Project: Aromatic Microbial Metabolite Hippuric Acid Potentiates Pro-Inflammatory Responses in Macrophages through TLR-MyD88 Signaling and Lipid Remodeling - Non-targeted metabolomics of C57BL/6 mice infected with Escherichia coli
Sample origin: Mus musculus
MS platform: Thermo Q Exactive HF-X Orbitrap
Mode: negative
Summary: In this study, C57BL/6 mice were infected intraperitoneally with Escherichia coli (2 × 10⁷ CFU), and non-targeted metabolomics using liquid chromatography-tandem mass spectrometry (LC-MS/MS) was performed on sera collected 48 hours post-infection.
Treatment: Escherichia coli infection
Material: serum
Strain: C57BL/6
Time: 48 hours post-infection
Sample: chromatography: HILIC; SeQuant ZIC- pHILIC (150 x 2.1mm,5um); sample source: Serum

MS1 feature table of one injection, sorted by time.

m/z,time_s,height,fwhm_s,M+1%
427.1725,86,1.8e6,6,-
279.1241,86,1.6e6,6,-
515.2694,86,1.6e6,20,-
221.0821,86,1.2e6,11,-
844.5731,86,1.1e6,18,-
449.3043,86,8.4e5,18,-
870.5886,86,8.1e5,17,-
447.3121,86,7.4e5,20,-
349.2391,86,7.4e5,13,-
173.1183,86,6.6e5,8,-
449.3276,86,5.6e5,27,-
297.0474,86,4.4e5,13,-
255.1605,86,3.9e5,21,-
128.0687,86,3.8e5,19,-
124.5750,86,3.8e5,16,-
199.1340,86,3.7e5,9,-
224.0282,86,3.4e5,13,-
895.5921,86,3.4e5,15,-
269.1396,86,2.9e5,6,-
311.2230,88,2.7e6,10,31
846.5888,88,1.9e6,19,53
451.2455,88,1.3e6,13,-
437.2565,88,6.2e5,11,-
233.1549,88,5.7e5,26,-
166.0999,88,4.1e5,7,-
816.5421,88,3.9e5,22,-
756.5567,88,3.5e5,21,-
98.9668,88,3.3e5,10,-
200.1293,89,2.8e6,7,-
484.2745,89,1.6e6,17,-
309.2073,89,8.0e5,8,-
295.1552,89,7.3e5,19,-
257.1759,89,5.8e5,13,-
198.1137,89,5.1e5,12,-
698.4888,89,4.9e5,15,-
241.0568,89,4.7e5,10,-
298.2752,89,4.2e5,20,-
313.1662,89,3.2e5,12,-
291.1607,89,3.0e5,7,-
239.0599,90,2.7e6,19,-
